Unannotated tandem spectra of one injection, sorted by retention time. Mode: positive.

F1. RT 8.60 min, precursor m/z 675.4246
strong (>30%): 355.1778 356.1845 449.2599
medium (5-30%): 161.0685 163.0487 175.0863 232.1251 264.2511 327.1797 340.1856 343.1786 357.1912 371.1725 373.1907 450.2629 503.3121 529.5121 530.5240 548.5344 657.4178 673.4363 675.4277

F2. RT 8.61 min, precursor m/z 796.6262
strong (>30%): 184.0509
medium (5-30%): 104.0750 185.0542 796.6197
weak (<5%): 124.9694 132.0727

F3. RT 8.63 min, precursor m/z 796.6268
strong (>30%): 184.0507
medium (5-30%): 104.0742 132.0737 185.0543 796.6232

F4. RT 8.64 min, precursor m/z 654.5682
strong (>30%): 356.2115 654.5673
medium (5-30%): 84.9927 145.0728 175.0892 297.1677 314.2002 315.1815 325.1258 337.1643 338.1775 339.1837 339.2435 355.1792 357.2122 371.1741 637.4130
weak (<5%): 99.0118 144.0725 239.1232 243.1175 341.1959

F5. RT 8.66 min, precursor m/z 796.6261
strong (>30%): 184.0506
medium (5-30%): 104.0743 185.0537 793.4894 794.4946 796.6254
weak (<5%): 132.0737 517.2738 794.6068

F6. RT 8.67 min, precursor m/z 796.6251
strong (>30%): 184.0508 793.4904
medium (5-30%): 104.0744 132.0733 185.0535 517.2728 794.4930 796.6289
weak (<5%): 518.2761

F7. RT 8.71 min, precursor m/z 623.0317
strong (>30%): 477.9841 540.0035 623.0309
medium (5-30%): 289.9281 331.9438 393.9626 413.9696 415.9659 455.9809 475.9897 541.0056 558.0157
weak (<5%): 297.1910 351.9492 457.9756 478.9848

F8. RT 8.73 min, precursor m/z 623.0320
strong (>30%): 540.0034 623.0311
medium (5-30%): 289.9309 331.9434 351.9507 353.9447 393.9628 413.9704 415.9648 455.9811 475.9884 477.9854 541.0045 558.0141
weak (<5%): 287.9329 297.1921 333.9387 391.9654 395.9585 457.9777

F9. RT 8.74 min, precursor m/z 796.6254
strong (>30%): 184.0505
medium (5-30%): 104.0743 185.0541 793.4910 794.4949 796.6257
weak (<5%): 132.0737

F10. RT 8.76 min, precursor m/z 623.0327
strong (>30%): 540.0038 623.0322
medium (5-30%): 289.9288 331.9425 351.9512 393.9629 413.9700 415.9655 455.9810 475.9898 477.9846 541.0049 558.0154
weak (<5%): 457.9788

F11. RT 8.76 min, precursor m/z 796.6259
strong (>30%): 184.0507
medium (5-30%): 104.0750 185.0542 793.4894 796.6263
weak (<5%): 132.0730 794.4928

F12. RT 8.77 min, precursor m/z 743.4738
strong (>30%): 184.0508
medium (5-30%): 185.0543 743.4731
weak (<5%): 491.2569 493.2750 740.5656 741.5671

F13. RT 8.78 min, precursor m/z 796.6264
strong (>30%): 184.0508
medium (5-30%): 104.0746 185.0536 796.6265
weak (<5%): 132.0730

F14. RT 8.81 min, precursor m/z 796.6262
strong (>30%): 184.0508
medium (5-30%): 104.0743 185.0541 796.6258

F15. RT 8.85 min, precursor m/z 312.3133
strong (>30%): 312.3139
medium (5-30%): 83.0498 93.0344 107.0525 109.0689 116.0798 135.0510 142.0549 143.0581 163.0522 163.1254 177.1023 194.0853 197.1122 212.1001 221.1125 223.1266 250.1238 268.2836

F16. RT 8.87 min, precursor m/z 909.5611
strong (>30%): 909.5616
medium (5-30%): 659.3602
weak (<5%): 104.0738 132.0742 184.0500 313.2587 390.0310 653.3164 660.3653 685.6149 723.5873 727.5873 747.4976 748.5062 851.5520 852.5609 892.6282 893.6240 906.7513 907.5828 907.6663 907.7418

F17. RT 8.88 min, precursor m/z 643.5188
strong (>30%): 262.2375 500.4786 501.4830 518.4895 519.4947
medium (5-30%): 256.2483 263.2406 264.2518 280.2492 281.2517 325.2013 339.1828 355.1781 502.4931 503.4973 520.5029 522.5233 625.5042 640.5099 641.4221 643.5122
weak (<5%): 640.4131

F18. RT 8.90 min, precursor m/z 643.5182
strong (>30%): 262.2372 500.4791 501.4819 518.4899 519.4931
medium (5-30%): 95.0516 263.2386 264.2518 280.2496 281.2520 502.4914 520.5018 641.4166
weak (<5%): 119.0553 245.2080 256.2462 355.1790 503.4952 521.5114 522.5189 640.5147 643.5178

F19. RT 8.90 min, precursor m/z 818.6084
strong (>30%): 146.9552 184.0508 759.5351 760.5361 816.6027 818.6069
medium (5-30%): 86.0614 104.0740 517.2748 518.2798 543.2910 613.5543 614.5591 635.5387 636.5435 757.5128 761.5421 763.5156 798.5934 799.5999
weak (<5%): 132.0747 815.6337

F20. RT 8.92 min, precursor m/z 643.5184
strong (>30%): 262.2373 500.4792 501.4822 518.4901 519.4932
medium (5-30%): 263.2403 280.2490 281.2530 502.4890 520.4984
weak (<5%): 95.0521 109.0696 119.0549 126.0024 245.2097 256.2475 264.2505 334.2991 625.5079 641.4214

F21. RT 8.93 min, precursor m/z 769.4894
strong (>30%): 184.0506 769.4909
medium (5-30%): 185.0533 493.2726 625.5194
weak (<5%): 321.3038 517.2737 626.5215

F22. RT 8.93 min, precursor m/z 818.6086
strong (>30%): 184.0508 759.5325 760.5380 816.6059 818.6086
medium (5-30%): 86.0615 104.0748 146.9557 613.5526 614.5618 635.5391 636.5419 757.5172 758.5217 761.5427 763.5119 764.5205 798.5930 799.5961
weak (<5%): 633.5193 637.5431 815.6395

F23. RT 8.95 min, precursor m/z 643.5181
strong (>30%): 262.2371 500.4787 501.4829 518.4898 519.4934
medium (5-30%): 263.2400 280.2488 281.2523 502.4872 520.4974
weak (<5%): 95.0517 97.0677 109.0693 119.0550 126.0026 133.0726 245.2092 256.2478 334.2997 625.5054

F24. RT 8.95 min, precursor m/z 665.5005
strong (>30%): 147.9870 540.4732 541.4747 558.4842 559.4876 665.5001
medium (5-30%): 129.9729 329.1017 357.0986 389.1256 538.5133 542.4772 560.4924
weak (<5%): 135.0892 147.0889 163.0500 311.0898 327.2134 330.1078 358.1029 539.5129 663.4721

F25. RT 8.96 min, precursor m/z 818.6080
strong (>30%): 184.0508 635.5402 759.5324 760.5382 816.6031 818.6066
medium (5-30%): 86.0613 104.0753 132.0734 146.9547 613.5536 633.5212 636.5422 757.5199 758.5160 761.5358 763.5135 798.5953 799.5989
weak (<5%): 85.0650 614.5641 815.6282

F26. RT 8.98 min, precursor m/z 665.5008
strong (>30%): 147.9870 540.4729 541.4759 558.4832 559.4872 665.5005
medium (5-30%): 129.9746 538.5156 542.4785 560.4921
weak (<5%): 95.0523 148.9897 500.4786 539.5200 622.0234 662.4659 663.4391

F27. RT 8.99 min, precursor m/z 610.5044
strong (>30%): 84.9930 295.1768 297.1926 610.5031
medium (5-30%): 95.0515 144.0744 165.1408 177.1407 193.1378 195.1520 257.2326 267.1422 296.1760 298.1973 357.1929 371.1718 607.3947 608.4147 608.6715
weak (<5%): 109.0703 123.0874 239.2210

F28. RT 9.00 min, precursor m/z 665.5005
strong (>30%): 147.9867 540.4728 541.4765 558.4839 559.4883 665.4998
medium (5-30%): 129.9737 538.5171 542.4815 560.4945
weak (<5%): 101.9384 148.9918 165.9984 327.2175 500.4809 518.4885 539.5210 622.0281 662.5320 663.4781

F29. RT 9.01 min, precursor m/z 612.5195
strong (>30%): 612.5190
medium (5-30%): 84.9928 177.1405 195.1537 257.2310 295.1794 297.1916 298.1952 610.5048
weak (<5%): 95.0517 109.0695 123.0872 144.0747 193.1383 239.2193 258.2348 267.1445 296.1830 355.1789 356.2666 609.4129 610.4142

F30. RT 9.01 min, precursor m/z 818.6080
strong (>30%): 184.0506 759.5322 760.5369 816.6012 818.6068
medium (5-30%): 86.0617 104.0742 132.0729 146.9558 613.5554 614.5616 633.5244 635.5383 636.5406 687.4862 757.5201 758.5194 761.5402 798.5941 799.5951
weak (<5%): 800.5983 815.6219

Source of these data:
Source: Sarcophyton glaucum
Instrument: maXis
Method: C18 reverse phase, ESI positive, maXis
Material: soft coral tissue, dried
Genotype: clade D
Latitude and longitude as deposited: 7.70 N, 134.56 E
Extract: dichloromethane-methanol (1:1)
Project: Sarcophyton coral samples from Palau
Keywords: coral
MassIVE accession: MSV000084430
